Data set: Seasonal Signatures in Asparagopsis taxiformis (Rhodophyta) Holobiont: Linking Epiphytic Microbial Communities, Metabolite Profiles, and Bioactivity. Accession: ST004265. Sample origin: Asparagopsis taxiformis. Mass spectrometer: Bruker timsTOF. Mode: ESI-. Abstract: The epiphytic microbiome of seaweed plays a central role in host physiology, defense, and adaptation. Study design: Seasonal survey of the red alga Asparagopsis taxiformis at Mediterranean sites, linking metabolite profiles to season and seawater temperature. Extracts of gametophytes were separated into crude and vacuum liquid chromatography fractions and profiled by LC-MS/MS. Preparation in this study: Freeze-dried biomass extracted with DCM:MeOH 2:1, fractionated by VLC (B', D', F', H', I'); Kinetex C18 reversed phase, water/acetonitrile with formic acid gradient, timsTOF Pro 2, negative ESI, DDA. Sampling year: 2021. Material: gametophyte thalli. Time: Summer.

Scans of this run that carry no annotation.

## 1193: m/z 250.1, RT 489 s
{"msms": [[188.9,15],[250.1,100]]}

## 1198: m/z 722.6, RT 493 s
{"msms": [[116.9,13],[126.9,31],[158.8,34],[160.8,100],[162.8,17],[236.8,14],[238.8,79],[240.8,80],[242.7,14]]}

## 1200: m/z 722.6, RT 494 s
{"msms": [[126.9,22],[158.8,60],[160.8,100],[162.8,51],[236.8,8],[236.8,7],[238.8,83],[240.8,82],[242.8,15],[631.2,6]]}

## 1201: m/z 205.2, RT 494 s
{"msms": [[189.1,4],[205.2,100]]}

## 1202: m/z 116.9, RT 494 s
{"msms": [[116.9,100]]}

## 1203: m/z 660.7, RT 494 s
{"msms": [[126.9,100]]}

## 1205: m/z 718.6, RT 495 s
{"msms": [[126.9,15],[158.8,100],[160.8,58],[162.8,23],[236.8,59],[238.8,63],[240.8,21]]}

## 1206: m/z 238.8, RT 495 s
{"msms": [[158.9,75],[221.1,100],[238.9,63]]}

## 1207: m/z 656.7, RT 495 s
{"msms": [[118.9,44],[126.9,100],[240.8,54],[496.8,39],[509.1,46]]}

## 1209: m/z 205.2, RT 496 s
{"msms": [[205.2,100]]}

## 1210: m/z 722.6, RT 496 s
{"msms": [[116.9,5],[121.2,5],[126.9,10],[158.8,53],[160.8,97],[162.8,40],[236.8,17],[238.8,85],[240.8,100],[242.7,21],[398.9,4],[436.8,4]]}

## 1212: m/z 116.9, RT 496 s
{"msms": [[116.9,100]]}

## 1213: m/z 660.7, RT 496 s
{"msms": [[126.9,100],[498.8,39]]}

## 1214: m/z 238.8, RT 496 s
{"msms": [[158.9,64],[221.1,81],[221.1,100]]}

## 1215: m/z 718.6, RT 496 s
{"msms": [[126.9,28],[158.8,100],[159.8,9],[160.8,85],[236.8,51],[238.8,83],[240.8,14]]}

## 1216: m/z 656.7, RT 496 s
{"msms": [[126.9,54],[160.8,100],[162.8,60],[240.8,26],[497.8,24],[498.8,41]]}

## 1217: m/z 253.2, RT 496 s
{"msms": [[253.2,100]]}

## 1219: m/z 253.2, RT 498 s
{"msms": [[253.0,2],[253.2,100]]}

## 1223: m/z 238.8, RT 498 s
{"msms": [[221.1,100]]}

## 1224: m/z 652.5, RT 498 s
{"msms": [[126.9,38],[158.8,26],[160.8,57],[162.8,68],[238.8,92],[240.8,100],[260.9,12]]}

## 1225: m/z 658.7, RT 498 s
{"msms": [[116.9,33],[126.9,100],[242.7,67]]}

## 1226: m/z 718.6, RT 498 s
{"msms": [[126.9,81],[158.8,100],[160.8,76],[236.8,53],[238.8,72],[240.8,26]]}

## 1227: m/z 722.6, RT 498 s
{"msms": [[116.9,12],[126.9,18],[158.8,52],[160.8,100],[162.8,43],[236.8,20],[238.8,89],[240.8,96],[242.7,10]]}

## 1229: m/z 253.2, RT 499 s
{"msms": [[253.2,100]]}

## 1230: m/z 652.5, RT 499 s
{"msms": [[126.9,49],[158.8,47],[160.8,100],[162.8,52],[238.8,96],[240.8,45],[242.7,30],[460.1,19],[570.9,24]]}

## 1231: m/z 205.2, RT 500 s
{"msms": [[205.2,100]]}

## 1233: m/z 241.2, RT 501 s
{"msms": [[241.2,100]]}

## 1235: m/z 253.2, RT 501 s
{"msms": [[253.2,100]]}

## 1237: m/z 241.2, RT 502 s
{"msms": [[153.3,6],[241.2,100]]}

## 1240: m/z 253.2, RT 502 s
{"msms": [[253.2,100]]}

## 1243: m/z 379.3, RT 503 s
{"msms": [[176.1,100],[177.1,34],[205.1,27],[228.2,28]]}

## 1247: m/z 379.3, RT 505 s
{"msms": [[176.1,100]]}

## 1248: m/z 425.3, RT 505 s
{"msms": [[176.1,100],[177.1,14]]}

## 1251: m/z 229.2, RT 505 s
{"msms": [[229.2,100]]}

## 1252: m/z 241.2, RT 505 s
{"msms": [[241.2,100]]}

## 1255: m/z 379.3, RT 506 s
{"msms": [[176.1,100]]}

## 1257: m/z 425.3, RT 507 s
{"msms": [[176.1,100],[177.1,18],[364.2,3],[365.2,3]]}

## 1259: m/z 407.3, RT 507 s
{"msms": [[389.3,100],[390.3,18],[407.3,49]]}

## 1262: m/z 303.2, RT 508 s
{"msms": [[137.1,46],[242.2,58],[289.2,46],[303.0,46],[303.2,83],[303.2,100]]}

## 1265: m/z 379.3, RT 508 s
{"msms": [[176.1,100]]}
